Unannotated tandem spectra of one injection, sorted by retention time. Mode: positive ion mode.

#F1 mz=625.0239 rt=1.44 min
+++ (above 30% of base peak): 622.0292	623.0317. ++ (10-30%): 477.9897	540.0051. + (below 10%): 415.9607	455.9792	541.0060	558.0129.

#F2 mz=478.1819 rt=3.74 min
+++ (above 30% of base peak): 99.0854	135.0862	144.0132	153.0924	162.0242	171.1051	179.0491	203.0750	210.0946	228.1041	246.1142	331.1335. ++ (10-30%): 107.0906	114.0058	116.0197	117.0777	130.0537	142.0362	154.0974	157.0690	170.0340	175.0792	182.1033	187.0523	189.0352	233.0618	247.1279	313.1198.

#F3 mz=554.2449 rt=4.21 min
+++ (above 30% of base peak): 148.0066	536.2302	554.2424. ++ (10-30%): 518.2234	520.2742. + (below 10%): 121.1128	149.0047	150.0077	185.1031	189.1323	233.1414	339.1756	394.2732	420.1501	462.2554	485.2614	500.2282	502.2325	503.2524	516.1830	519.2352	520.1713	520.2302	538.2454	538.2804	539.2346.

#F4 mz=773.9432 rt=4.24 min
+++ (above 30% of base peak): 462.2686	480.2753	481.2784	516.2997. ++ (10-30%): 482.2779	498.2849. + (below 10%): 463.2689	499.2954	517.3006	518.2999.

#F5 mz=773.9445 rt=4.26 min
+++ (above 30% of base peak): 480.2778	481.2797. ++ (10-30%): 462.2643	498.2895	516.2955. + (below 10%): 337.2534	463.2676	482.2776	499.2943	517.2958.

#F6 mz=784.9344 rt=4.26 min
+++ (above 30% of base peak): 480.2750	516.2942	538.2806. ++ (10-30%): 462.2643	481.2800	498.2879	539.2842. + (below 10%): 337.2487	355.2498	463.2684	482.2764	499.2820	517.3003	520.2623	533.3217	540.2721.

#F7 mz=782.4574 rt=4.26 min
+++ (above 30% of base peak): 480.2743	481.2795	516.2939	538.2783. ++ (10-30%): 462.2660	482.2760	498.2856	499.2860	517.3006. + (below 10%): 126.0218	463.2706	464.2725	515.2974	518.2996	539.2855.

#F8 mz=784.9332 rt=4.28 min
+++ (above 30% of base peak): 480.2749	481.2798	538.2808. ++ (10-30%): 462.2651	498.2860	499.2927	516.3026	539.2828. + (below 10%): 463.2645	482.2787	517.2968	518.2997	540.2932.

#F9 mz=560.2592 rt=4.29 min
+++ (above 30% of base peak): 560.2639. ++ (10-30%): 126.0234. + (below 10%): 107.0864	208.0604	241.1709	271.1584	393.1512	516.1422	519.2224	522.7283	536.2311.

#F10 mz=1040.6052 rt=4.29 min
+++ (above 30% of base peak): 480.2779	516.2997	538.2727	1031.5935	1032.5959. ++ (10-30%): 481.2765	498.2801	517.3038. + (below 10%): 462.2589	463.2812	482.2826	483.2860	518.3077	533.3164	539.2759	540.2758	1033.5773.

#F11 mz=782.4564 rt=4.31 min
+++ (above 30% of base peak): 480.2765	481.2792. ++ (10-30%): 462.2640	498.2870	516.2942	538.2762. + (below 10%): 126.0224	463.2692	482.2736	499.2903	517.2986	518.3069	533.3168	539.2824.

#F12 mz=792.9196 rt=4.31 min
+++ (above 30% of base peak): 480.2755	538.2797. ++ (10-30%): 462.2659	481.2773	498.2846	516.3001	539.2793. + (below 10%): 463.2679	482.2725	533.3214	540.2830.

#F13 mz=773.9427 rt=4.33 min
+++ (above 30% of base peak): 480.2769. ++ (10-30%): 462.2675	481.2800	498.2879. + (below 10%): 463.2712	482.2794	499.2937	516.2973.

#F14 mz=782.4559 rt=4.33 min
+++ (above 30% of base peak): 480.2770	481.2776	516.2975. ++ (10-30%): 462.2642	498.2876	499.2920	538.2770. + (below 10%): 463.2704	482.2758	514.2849	517.3036	533.3224	539.2874.

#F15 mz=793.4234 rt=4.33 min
+++ (above 30% of base peak): 480.2756	538.2767. ++ (10-30%): 462.2651	481.2766	498.2873	516.2945	539.2798. + (below 10%): 126.0230	337.2504	463.2668	464.2683	478.2548	482.2762	499.2781	533.3248	540.2850.

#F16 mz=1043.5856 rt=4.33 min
+++ (above 30% of base peak): 480.2751	498.2863	516.2960	538.2790	1031.5931	1032.5894. ++ (10-30%): 481.2782	499.2880	514.2811	517.3027	533.3281	1033.5895. + (below 10%): 462.2653	482.2816	496.2704	531.3069	536.2604	539.2858	540.2844	1029.5892	1030.5665	1034.6008.

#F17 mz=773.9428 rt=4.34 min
+++ (above 30% of base peak): 480.2763. ++ (10-30%): 462.2647	481.2802	498.2851. + (below 10%): 463.2696	482.2784	496.2711	499.2890	514.2836	516.2959.

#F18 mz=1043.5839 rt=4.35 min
+++ (above 30% of base peak): 480.2762	481.2819	498.2860	516.2945	538.2826	1031.5920	1032.6014. ++ (10-30%): 496.2659	499.2945	514.2811	515.2856	517.2912	531.3115	533.3284	536.2554	539.2770	1029.5795	1030.5803	1033.5969	1034.5978. + (below 10%): 462.2657	463.2765	482.2780	497.2792	500.2946	518.2935	532.2867	534.3214.

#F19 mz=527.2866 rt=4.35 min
+++ (above 30% of base peak): 126.0253	148.0066	337.2496	462.2649	480.2733	502.2568. ++ (10-30%): 335.2346	355.2619	356.2638	460.2475	478.2597	481.2824	482.2737	496.2681	503.2602	520.2676. + (below 10%): 139.1141	145.1082	159.1235	161.1299	199.1464	319.2369	353.2508	450.2789	463.2747	481.2448	483.2686	521.2700.

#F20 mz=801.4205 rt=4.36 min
+++ (above 30% of base peak): 462.2654	480.2762	481.2845	538.2838. ++ (10-30%): 337.2513	496.2663	498.2935	514.2830	515.2774	539.2797. + (below 10%): 243.0791	286.1599	338.2557	353.2355	460.2413	463.2162	465.2627	479.2679	480.1976	482.2719	499.2923	516.2933	520.2703	531.3110	536.2705	541.2793	552.1870	558.2833.

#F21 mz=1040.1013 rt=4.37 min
+++ (above 30% of base peak): 480.2758	498.2830	514.2825	516.3012	1031.5979	1032.5917. ++ (10-30%): 481.2812	499.2839	533.3221	536.2591	538.2794	1029.5958	1033.6039. + (below 10%): 366.1285	462.2622	482.2672	496.2789	515.2847	517.3016	518.2817	531.3071	534.3208	921.9772	1011.5746	1028.5312	1030.6042	1034.5802	1035.6072.

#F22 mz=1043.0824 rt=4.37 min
+++ (above 30% of base peak): 480.2739	481.2760	498.2870	514.2867	516.2932	538.2789	1031.5856	1032.6016	1033.5907. ++ (10-30%): 462.2773	496.2741	515.2914	518.2988	531.3128	532.2910	536.2534	539.2879	1029.5767	1030.5908. + (below 10%): 482.2743	499.2892	517.2889	533.3245	537.2503	853.3279	1031.4265	1034.5990	1039.1168.

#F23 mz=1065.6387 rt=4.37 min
+++ (above 30% of base peak): 480.2761	481.2746	498.2827	516.2933	536.2643	538.2814	1031.5929. ++ (10-30%): 462.2621	482.2755	496.2736	514.2856	517.3049	533.3150	537.2601	560.2539	1032.5992	1033.5864	1053.5746. + (below 10%): 463.2629	499.2939	515.2898	520.2679	534.3399	539.2916	997.4993	1030.5765	1051.5422	1054.5795.

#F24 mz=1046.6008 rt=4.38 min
+++ (above 30% of base peak): 480.2764	498.2868. ++ (10-30%): 462.2727	481.2787	496.2692	514.2817	515.2831	516.2983	536.2672	538.2831	1031.5817. + (below 10%): 463.2671	478.2585	482.2830	497.2762	499.2924	517.2968	520.2690	533.3207	539.2898	1029.5918	1032.5922.

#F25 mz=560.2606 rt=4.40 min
+++ (above 30% of base peak): 560.2618. ++ (10-30%): 558.2505. + (below 10%): 123.0853	123.1220	148.0055	159.1109	174.0458	197.1237	219.1202	248.0930	355.2663	523.2346	541.2280	557.2451	558.2023.

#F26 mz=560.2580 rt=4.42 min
+++ (above 30% of base peak): 558.2471	560.2598. + (below 10%): 103.0579	121.1006	126.0254	179.0482	235.0504	433.9439	516.1853.

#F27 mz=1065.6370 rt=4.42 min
+++ (above 30% of base peak): 480.2787	498.2902	536.2631	538.2791. ++ (10-30%): 481.2798	482.2760	496.2824	514.2953	516.2996	517.2984	531.3071	533.3201	534.3177	539.2744	560.2615	1031.5839	1032.6031	1053.6003. + (below 10%): 126.0133	462.2714	463.2775	499.2934	515.2683	534.2114	1015.5071	1029.5896	1033.5969	1054.5854.

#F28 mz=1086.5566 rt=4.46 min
+++ (above 30% of base peak): 480.2783	496.2721	518.2494	536.2614	538.2789	539.2802	558.2435	560.2617. ++ (10-30%): 126.0273	478.2615	497.2780	498.2859	516.1832	516.3010	518.1860	519.2560	520.2668	537.2733	540.2356	540.2903	559.2474	561.2638	1013.4888	1014.4888	1015.4988	1031.4938	1032.4897	1049.4960.

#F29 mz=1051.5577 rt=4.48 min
+++ (above 30% of base peak): 480.2691	496.2710	518.2584	536.2551	538.2802	539.2795. ++ (10-30%): 481.2740	498.2791	499.2770	517.2891	519.2466	520.2603	537.2695. + (below 10%): 384.2172	482.2871	484.2609	495.0861	497.2735	503.2210	514.2369	516.3043	533.3272	560.2175	922.0123	1012.5389	1031.5149	1031.5912	1033.5068.

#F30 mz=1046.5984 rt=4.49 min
+++ (above 30% of base peak): 480.2760	496.2713	498.2799. ++ (10-30%): 481.2793	497.2794	499.2863	515.2911	516.2985	518.2502	536.2661	538.2845. + (below 10%): 208.0669	249.0775	463.2787	464.2862	478.2534	533.3416	534.3327	537.2761	538.2475	539.2811	1013.5868	1029.4912	1032.4946.

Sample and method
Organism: Mus musculus
MS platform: maXis 4G
Study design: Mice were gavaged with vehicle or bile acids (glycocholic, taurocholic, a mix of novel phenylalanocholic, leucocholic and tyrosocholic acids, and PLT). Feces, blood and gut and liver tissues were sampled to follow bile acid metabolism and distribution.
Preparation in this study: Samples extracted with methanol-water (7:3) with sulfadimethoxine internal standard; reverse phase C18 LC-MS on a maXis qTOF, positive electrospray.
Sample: treatment: taurocholic acid gavage; extract: methanol-water (7:3); material: gallbladder
Project: Bile acids gavage experiment
Keywords: bile acids, mice
MassIVE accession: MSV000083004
